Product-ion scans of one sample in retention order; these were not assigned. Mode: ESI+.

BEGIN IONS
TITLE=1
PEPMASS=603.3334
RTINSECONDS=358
123.0806 10
133.0798 15
176.8144 11
185.0381 11
193.1554 8
203.0632 13
231.0341 14
233.0958 10
261.1113 14
262.1125 15
263.2641 16
263.7100 16
285.8669 13
293.1989 14
315.1792 15
317.1929 14
327.2786 12
349.1982 12
365.2335 14
366.1393 14
367.2446 16
381.1894 13
393.3309 9
448.1886 13
498.2968 17
518.7079 11
532.3730 11
550.6578 8
555.6103 12
563.1136 9
583.2645 11
584.4283 10
588.3660 11
601.3218 14
601.3832 10
603.3347 100
END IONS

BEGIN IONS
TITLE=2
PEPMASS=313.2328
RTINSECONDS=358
105.0334 20
117.0553 13
119.0708 12
131.0829 4
149.0588 20
181.0850 8
185.0262 30
192.1802 11
194.1053 14
194.1303 18
196.1126 16
220.8627 18
233.1140 17
249.9226 12
253.1677 13
279.2294 20
296.2878 15
297.2719 16
311.1463 22
311.2095 17
311.2481 12
311.2797 17
311.3043 21
313.2339 100
END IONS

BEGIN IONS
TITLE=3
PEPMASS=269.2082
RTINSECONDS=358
88.0891 50
130.9029 40
133.1533 50
145.0975 50
149.1289 29
150.9550 32
165.1233 48
166.8105 46
182.0961 18
182.9377 46
207.2051 40
213.1287 46
225.2203 46
227.1000 35
228.2321 51
235.2049 38
239.7796 31
247.2490 18
253.2152 40
254.2107 13
267.0333 27
267.1504 84
267.1797 45
269.2097 100
END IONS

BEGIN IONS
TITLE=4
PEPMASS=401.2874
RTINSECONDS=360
75.9571 16
97.0366 25
105.0334 18
119.0925 17
133.1050 21
145.0489 14
165.2077 14
170.1612 13
170.9956 20
214.0449 11
239.2538 20
240.1958 18
257.2087 13
257.2470 14
257.2790 18
282.2474 17
283.2596 86
284.2560 26
285.1068 13
313.1859 20
330.9580 21
336.1998 19
336.3385 16
342.2814 15
345.1744 17
355.1331 16
357.1351 13
366.2231 14
368.3438 12
381.8658 13
382.1615 20
383.2753 16
385.3001 16
399.2143 34
399.2583 33
401.2864 100
END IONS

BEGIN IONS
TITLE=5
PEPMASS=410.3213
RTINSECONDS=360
119.0903 28
241.1283 38
251.1670 7
268.9687 19
299.1898 20
301.8915 11
303.2036 17
310.3043 23
314.2258 16
329.1753 31
334.3194 28
340.2078 25
341.2328 26
343.7116 25
351.1125 19
363.2392 27
367.1590 30
369.1426 40
370.1720 13
371.1689 26
372.3656 24
377.3095 17
378.0522 26
389.1971 17
392.7627 14
410.3269 100
END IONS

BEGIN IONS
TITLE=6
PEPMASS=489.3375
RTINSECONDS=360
105.0722 20
148.1122 25
159.0874 18
163.0760 29
236.1428 25
250.1964 17
255.1349 15
299.2208 22
299.2655 15
318.6976 28
322.1856 16
332.2482 20
349.2242 17
356.2930 22
357.1456 29
365.1497 16
370.2984 15
401.1495 21
419.1705 14
421.2554 17
426.1429 14
427.0843 17
439.9972 13
443.1968 20
444.1401 17
444.1820 22
468.3706 18
469.3446 13
473.3632 18
484.3780 15
486.3783 38
487.2162 20
487.3217 19
487.3728 17
487.7480 19
489.3429 100
END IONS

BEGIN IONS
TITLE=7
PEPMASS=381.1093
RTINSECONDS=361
143.0764 25
143.1597 4
145.0376 23
163.0760 21
221.1971 26
250.0977 27
250.2122 9
272.0459 30
321.7607 27
322.0071 28
322.2929 28
322.3215 22
323.3113 27
339.1572 26
355.1895 22
363.9186 22
365.2487 27
366.2613 22
379.1599 13
379.1948 15
379.2436 100
END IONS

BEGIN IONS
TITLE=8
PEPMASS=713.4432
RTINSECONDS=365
105.9493 26
145.1096 29
155.0615 23
156.0917 22
157.0954 24
158.0999 28
171.1154 25
183.1047 28
193.1167 26
214.1282 42
226.9591 26
234.0175 22
287.1944 26
327.1743 26
329.2043 25
338.1955 22
339.2028 26
358.1440 25
358.2984 29
359.2107 25
369.1657 22
375.2133 25
391.1985 23
399.1786 22
401.1710 24
405.2822 26
438.2498 29
463.2490 31
467.2644 23
503.3033 22
651.9518 28
655.1727 26
710.7274 24
711.3831 25
711.4227 26
713.4395 100
END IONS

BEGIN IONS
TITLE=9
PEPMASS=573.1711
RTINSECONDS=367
109.0633 31
112.1043 29
149.0237 53
175.0404 32
193.0475 51
221.1350 37
235.1454 37
259.1693 27
263.1544 24
267.1537 28
275.1339 24
297.2514 29
301.1486 29
335.0696 33
341.0712 37
357.1879 22
359.0825 24
362.2500 36
363.4101 28
365.2640 24
385.0947 36
397.2724 30
398.7336 31
399.1670 34
399.2187 22
431.2531 23
447.2412 26
456.1921 28
456.2388 25
478.2780 30
524.3442 27
539.2886 46
559.3868 26
571.3128 25
571.3545 31
573.1764 100
END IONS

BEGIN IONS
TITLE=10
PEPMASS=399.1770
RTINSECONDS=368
95.0821 18
100.0835 14
134.0644 23
142.8337 17
142.9456 20
151.0749 21
163.0736 17
174.8905 18
218.0971 19
224.1584 18
257.0845 18
259.0829 23
283.2644 100
283.3053 17
284.2608 17
319.2880 20
333.1670 18
336.6783 19
341.1595 26
341.6744 38
343.1660 21
343.2082 22
355.1484 14
356.2633 21
365.7018 29
366.2805 17
383.2626 16
397.2052 13
397.2885 17
397.3599 22
399.1789 65
END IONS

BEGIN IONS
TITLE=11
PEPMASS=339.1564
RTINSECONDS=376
135.0501 8
142.9312 8
143.0192 8
191.1551 6
203.0489 1
211.9418 8
219.8256 4
221.1082 5
243.8712 7
295.1890 5
323.1151 6
324.3260 9
325.3155 2
336.0902 5
337.1077 18
337.2077 7
339.1570 100
END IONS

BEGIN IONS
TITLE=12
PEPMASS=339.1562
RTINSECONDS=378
98.9972 6
131.0874 7
142.9390 17
142.9621 4
143.9371 6
144.9393 9
148.0323 4
163.0759 7
163.1446 6
164.0764 5
191.1386 5
214.9252 6
215.8892 6
221.1112 7
225.8689 6
231.9334 6
280.2347 6
281.1150 6
281.1784 7
293.1716 5
293.2261 8
296.2878 4
300.1373 5
324.3278 14
336.0976 8
336.7511 4
337.1049 14
337.2041 5
337.2407 6
339.1563 100
END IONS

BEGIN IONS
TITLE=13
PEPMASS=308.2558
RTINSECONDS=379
91.0524 18
127.1143 15
221.1854 4
237.1857 4
237.2838 11
269.1126 20
273.1370 14
275.2067 21
278.0137 6
290.2043 13
293.2094 13
306.1847 12
306.2981 11
308.2545 100
END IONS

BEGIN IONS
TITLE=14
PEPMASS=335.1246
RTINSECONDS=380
98.9181 13
153.8939 7
169.1400 16
180.8067 16
221.1173 15
245.2348 24
251.9312 19
255.1034 17
280.1917 15
291.1273 15
293.2053 19
295.1537 19
295.1757 31
299.1453 24
301.2074 16
315.1582 14
327.2141 16
328.7063 20
332.3175 16
332.7421 22
333.0399 7
333.1404 20
333.1994 16
333.3344 21
335.1226 100
END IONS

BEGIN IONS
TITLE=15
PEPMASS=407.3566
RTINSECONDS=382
154.0051 17
156.1440 8
175.0116 14
192.9841 2
199.1570 11
207.0363 16
215.1385 14
229.1323 12
239.1484 15
247.1710 12
248.2016 14
283.2617 12
295.1866 11
298.7255 15
337.1058 7
337.2300 17
339.1499 11
342.0682 9
346.3044 19
349.1390 15
355.1972 15
374.7664 6
383.1859 12
398.0942 7
402.1631 14
405.1702 9
405.2418 10
405.2778 11
405.3305 14
407.3581 100
END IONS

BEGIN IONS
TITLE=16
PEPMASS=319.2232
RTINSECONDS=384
111.0804 16
112.1486 11
119.0795 11
137.9475 15
144.1091 16
169.1010 15
190.1795 12
211.0244 11
233.0593 14
250.9148 12
277.1447 7
280.2047 17
286.3079 13
299.8856 12
302.2270 11
317.1397 15
317.2050 8
319.2227 100
END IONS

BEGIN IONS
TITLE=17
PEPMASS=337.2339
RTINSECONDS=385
121.0356 9
138.0994 8
163.0682 10
166.0888 11
201.9132 9
207.0990 12
208.1342 11
209.0800 11
210.2328 5
211.1977 10
291.1955 11
291.2559 3
305.8395 11
309.6628 5
310.2795 13
311.6765 5
319.1204 8
324.8346 11
334.1700 4
334.2013 5
335.1312 6
335.2374 10
337.2332 100
END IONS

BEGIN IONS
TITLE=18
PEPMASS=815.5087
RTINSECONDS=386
119.0857 36
125.0959 42
198.9620 43
201.1277 31
212.1243 28
214.1176 31
214.1409 38
215.0900 30
227.1178 25
227.9464 25
229.1018 31
280.1679 33
303.2068 28
309.2779 29
311.1110 27
355.0129 26
377.2088 31
393.2123 41
415.8517 30
419.1784 28
427.3268 28
428.3519 31
449.3267 42
479.2444 35
505.3544 29
551.3396 29
569.3127 34
595.3430 37
622.4664 31
680.4662 28
729.4041 100
782.9547 27
783.5061 28
812.5168 28
813.4532 27
813.9131 28
END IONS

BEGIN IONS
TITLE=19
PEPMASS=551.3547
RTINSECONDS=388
114.0578 5
123.1181 6
171.0268 7
199.0989 7
200.1692 5
215.0827 9
235.1300 6
241.1591 7
243.1227 6
252.2722 5
259.1128 5
261.1048 5
309.2672 6
318.0086 6
346.7180 5
369.3185 5
377.2050 8
391.3124 7
414.2097 7
450.0697 5
462.8775 5
465.2469 19
466.2544 10
473.3190 5
479.2445 7
519.8325 5
527.3287 6
532.3866 5
534.3126 7
535.1640 7
545.9551 7
548.3062 5
549.2247 5
549.3318 6
549.3712 7
551.3558 100
END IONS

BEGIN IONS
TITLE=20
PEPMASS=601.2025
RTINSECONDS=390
112.0053 15
121.0992 19
135.0780 16
144.0757 25
233.1688 21
259.1693 15
260.1186 20
287.2012 17
298.2336 18
309.2780 17
318.1366 21
318.3497 21
361.7804 15
365.1423 18
392.2148 16
395.2400 16
419.3337 17
430.2039 23
450.2347 27
489.2438 17
501.8130 18
510.0638 16
534.8514 18
563.3595 25
565.3600 17
567.2541 18
569.3940 16
583.3512 16
583.4282 18
591.0003 16
598.3994 22
599.3845 22
599.4008 15
599.4120 22
601.2032 100
END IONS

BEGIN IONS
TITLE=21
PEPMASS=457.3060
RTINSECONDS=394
109.1091 16
144.0757 17
156.1390 20
188.1028 19
210.1193 17
232.1331 48
254.1410 16
257.2466 22
272.2003 19
276.1552 20
294.2133 30
294.8099 16
316.2261 19
316.7234 16
321.1899 18
342.7016 20
362.2142 31
373.2136 29
373.7136 34
401.2734 19
413.2737 17
424.2734 18
424.7696 27
432.2658 17
432.7538 19
432.8336 17
435.2842 23
437.3213 17
454.2873 29
454.7711 23
454.8279 17
454.8839 17
455.2697 21
455.3403 20
455.7680 23
457.3001 100
END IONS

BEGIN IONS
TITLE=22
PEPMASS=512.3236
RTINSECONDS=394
83.9909 15
156.0694 16
174.9931 13
207.0620 19
228.2052 16
242.0720 13
246.3050 12
271.1678 15
307.1885 17
307.2234 21
310.2943 30
311.2659 14
360.3169 14
366.3681 16
385.1714 15
399.2983 18
428.2618 13
430.3980 13
446.2927 19
446.7953 16
448.2690 21
455.3427 15
457.3195 20
472.1519 18
474.2821 13
502.3305 14
507.3346 13
508.3169 18
508.7747 18
508.8420 17
509.3343 44
509.3998 14
509.8498 14
510.3152 25
510.3499 19
512.3275 100
END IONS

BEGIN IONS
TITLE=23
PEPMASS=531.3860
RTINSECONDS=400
151.1117 5
179.0766 5
186.1446 5
227.2412 8
240.2455 9
245.1409 7
245.1974 5
257.1931 6
287.1440 5
313.2144 6
315.2431 7
341.3030 9
359.2110 7
363.9987 8
373.2115 4
385.2029 8
387.2838 6
399.3104 6
406.3210 6
416.1935 6
428.2991 5
431.3112 6
449.3064 4
458.8916 6
480.4791 5
481.2385 6
484.2121 5
493.3558 5
509.2355 6
510.3699 5
529.2960 5
529.3325 7
529.3928 7
531.3870 100
END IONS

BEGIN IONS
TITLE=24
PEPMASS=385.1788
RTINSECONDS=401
121.0621 6
132.0945 5
148.9323 3
157.0182 4
165.1184 4
242.8686 7
249.8663 6
260.1124 5
289.1577 8
311.2695 4
317.2010 4
323.1227 6
324.3374 7
326.1386 7
333.3161 8
339.1920 5
342.2218 6
343.2067 5
360.2256 13
363.2321 4
365.2224 8
374.2350 5
383.2896 6
383.3418 3
383.4120 4
385.1765 100
END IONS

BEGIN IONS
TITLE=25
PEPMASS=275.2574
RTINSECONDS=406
107.0723 100
161.1449 22
169.2122 10
180.9804 14
222.1956 26
234.1818 38
253.1137 29
273.1728 31
273.2255 22
END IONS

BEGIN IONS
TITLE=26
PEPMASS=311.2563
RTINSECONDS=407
109.1027 17
111.1160 14
123.1159 13
153.1588 12
161.0944 8
165.0721 12
167.1396 13
195.1381 14
197.1535 12
219.2122 12
221.1614 17
253.2122 14
263.0735 16
277.2506 14
291.1668 18
292.1534 15
292.9807 12
293.1510 18
305.9370 6
309.2017 40
309.2427 16
311.2562 100
END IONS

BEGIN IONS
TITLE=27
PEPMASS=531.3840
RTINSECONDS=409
162.1978 5
166.0890 8
188.1566 7
197.1006 6
210.1089 9
226.9501 7
249.1870 7
263.1642 6
265.1406 4
285.0331 6
295.0491 6
303.1344 7
347.2299 6
351.2507 6
357.2105 5
363.1939 9
369.3608 7
379.1677 7
393.2551 7
397.2804 7
417.4610 5
431.7740 5
434.9063 6
435.3423 6
451.3165 7
488.3946 6
489.1646 7
489.3407 6
491.2137 7
492.9621 10
528.2894 7
528.3535 6
528.3855 6
529.2597 9
529.3380 10
531.3838 100
END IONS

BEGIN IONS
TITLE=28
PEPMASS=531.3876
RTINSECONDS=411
135.1127 8
137.1306 8
173.1496 6
181.0823 11
188.0992 8
212.8499 7
215.9858 7
217.1603 7
269.7888 10
280.1882 9
291.1543 9
312.9888 6
342.1858 9
361.2279 7
365.9680 8
376.2704 9
416.2622 6
425.1986 9
439.3130 6
444.2619 5
452.3826 6
468.2890 8
469.5475 10
473.2292 9
492.3745 6
494.0409 8
494.7711 7
499.6752 7
510.4099 6
512.4219 8
514.9480 8
519.2477 6
523.3375 7
528.2939 6
529.3539 8
531.3881 100
END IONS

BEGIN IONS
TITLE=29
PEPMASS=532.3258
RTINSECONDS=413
95.0122 6
102.0885 5
105.0702 6
124.0896 9
133.8685 5
144.0733 5
201.1646 6
217.1251 5
275.1867 5
285.1751 6
291.1611 5
308.8371 8
309.1730 5
311.2969 19
312.2993 8
315.2451 6
355.2195 6
376.9464 5
389.3976 5
408.3572 7
410.7498 5
419.2195 6
435.2633 5
453.3246 8
459.1855 5
465.3132 5
511.4131 5
520.6046 5
522.8231 6
524.0708 5
529.3539 10
529.8275 5
530.2308 5
530.5012 6
530.7213 5
532.3281 100
END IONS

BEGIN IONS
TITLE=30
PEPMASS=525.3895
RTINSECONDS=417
133.0844 16
150.1271 14
155.8555 10
179.0925 13
213.1229 16
225.1068 18
239.1113 12
241.1253 15
245.1255 13
252.1396 9
253.1456 9
261.1307 12
273.1434 19
275.1239 16
285.1796 100
286.1826 16
287.7646 9
297.1736 18
327.1995 30
365.2183 11
419.2928 10
440.1601 14
451.9805 17
466.3308 11
481.3079 18
483.2792 15
484.3080 22
507.4868 7
509.4008 21
509.4315 17
510.4188 14
511.2870 10
512.4533 10
522.3134 17
523.3488 18
523.4239 14
END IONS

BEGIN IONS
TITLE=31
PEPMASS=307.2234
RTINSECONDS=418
129.0717 10
131.0943 18
131.1445 6
147.1160 19
168.8734 15
177.1242 16
224.1672 6
241.1098 14
260.1186 12
267.1647 18
270.2303 6
285.1674 14
287.1775 17
287.2315 16
295.1892 7
303.1621 10
305.1128 18
305.1726 28
305.2380 23
307.2204 100
END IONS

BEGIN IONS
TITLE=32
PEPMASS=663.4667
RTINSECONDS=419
184.0730 10
241.1595 7
255.1511 9
260.7997 8
285.1845 8
331.1684 10
336.2893 7
337.1004 7
337.3069 14
338.1225 7
342.3923 11
355.2648 9
365.1235 10
388.7776 10
395.2125 7
413.9308 10
425.3426 7
427.2041 13
433.3141 8
455.1302 9
477.3256 8
482.9297 7
500.4856 7
540.3156 8
552.3364 13
561.2313 10
577.3294 11
607.4142 9
621.0084 11
628.8448 12
641.4348 9
648.4353 9
653.9205 11
660.4361 7
661.4316 13
663.4686 100
END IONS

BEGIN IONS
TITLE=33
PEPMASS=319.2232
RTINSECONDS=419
105.0458 20
124.1496 13
133.1052 17
135.1289 16
138.0599 10
141.1617 14
159.1453 18
203.1400 18
216.1351 19
257.1292 19
273.1784 25
276.2047 9
281.1854 14
293.7038 7
297.0800 21
297.3065 7
299.0938 9
299.2004 15
300.1617 6
317.1223 12
317.2049 19
317.3244 11
319.2259 100
END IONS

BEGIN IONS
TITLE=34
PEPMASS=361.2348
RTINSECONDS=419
112.9405 5
114.9503 8
133.1764 12
165.1312 9
174.9352 3
179.8445 7
201.0913 8
230.2816 5
251.1326 7
268.2905 7
291.1885 5
302.0855 5
318.2114 7
318.9752 7
319.8538 10
321.1900 8
344.9492 7
355.7564 4
359.2215 100
361.2352 86
END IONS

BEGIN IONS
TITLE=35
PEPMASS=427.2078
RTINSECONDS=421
104.0689 10
109.1008 8
151.1019 7
159.0599 7
194.1970 8
195.0773 7
233.8411 5
247.2179 5
285.1642 6
285.3525 8
296.0791 6
311.2940 9
311.6945 6
312.1479 6
314.6638 8
320.2241 8
353.2044 5
359.2120 8
361.2332 4
384.9684 5
385.1726 6
397.0703 9
408.3132 6
408.9731 10
410.2218 7
410.9073 6
411.3230 5
413.3640 4
419.7783 5
424.2923 5
424.3866 4
425.2106 21
425.2649 6
425.3081 15
425.3466 13
427.2100 100
END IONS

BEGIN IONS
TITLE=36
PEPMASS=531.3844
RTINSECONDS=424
136.0441 9
141.9785 9
192.1800 8
215.1819 12
225.0977 8
252.7149 10
257.1224 14
269.2167 8
273.1366 10
277.1809 8
285.1605 8
287.1638 12
302.1750 11
304.2197 9
313.2423 10
314.2080 9
314.3209 8
319.1453 13
352.3366 8
383.3840 8
394.7293 10
409.2019 11
412.2513 8
418.3231 16
424.2917 10
464.3215 10
471.2392 12
479.3446 12
493.3461 8
510.1172 9
513.3454 8
528.3413 9
529.3420 19
529.3828 10
529.4835 10
531.3856 100
END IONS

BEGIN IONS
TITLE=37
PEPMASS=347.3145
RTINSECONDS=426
151.0893 83
197.1198 83
198.2251 56
252.2340 35
261.1110 69
264.1850 100
281.1380 87
282.1668 88
303.1963 48
320.3017 37
328.2944 63
333.3076 71
END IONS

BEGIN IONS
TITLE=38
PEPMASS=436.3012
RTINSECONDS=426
120.9217 9
123.0783 14
136.0742 11
149.0704 11
166.0477 3
170.0442 11
211.1484 13
217.1482 9
239.1479 9
250.0828 7
266.7111 12
267.1728 5
269.2067 8
273.2581 9
281.2281 12
312.3196 11
323.1899 5
323.2615 9
365.2786 9
385.6786 8
393.1805 11
393.2318 5
415.3240 6
418.3310 5
421.3611 7
424.4021 7
431.8932 3
432.1663 3
432.4518 3
434.3329 10
436.2974 100
END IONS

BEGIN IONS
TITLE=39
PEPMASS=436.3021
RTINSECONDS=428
96.0002 3
172.1922 22
211.1167 19
231.0671 19
275.2689 15
292.8510 26
323.2437 19
355.2603 12
355.7744 5
357.0632 5
366.2570 14
372.0734 20
388.2628 12
388.8513 16
399.1961 16
419.2556 16
419.3127 15
434.2916 18
436.2999 100
END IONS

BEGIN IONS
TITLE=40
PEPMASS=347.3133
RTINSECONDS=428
91.0519 63
146.0315 53
186.9053 84
220.9334 69
251.1857 76
253.7219 12
258.3077 12
308.2388 100
333.2972 63
338.3304 92
344.9079 57
345.2332 78
END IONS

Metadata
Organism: Homo sapiens
MS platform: maXis
Preparation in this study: Moist swabs (50% ethanol), extracted in ethanol-water (1:1); reverse-phase C18 LC, ESI positive, Bruker maXis Impact MS/MS.
This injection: material: skin swab; method: electrospray ionization (positive), C18 reverse phase, maXis Impact; clinical group: healthy; extract: ethanol-water (1:1)
Study: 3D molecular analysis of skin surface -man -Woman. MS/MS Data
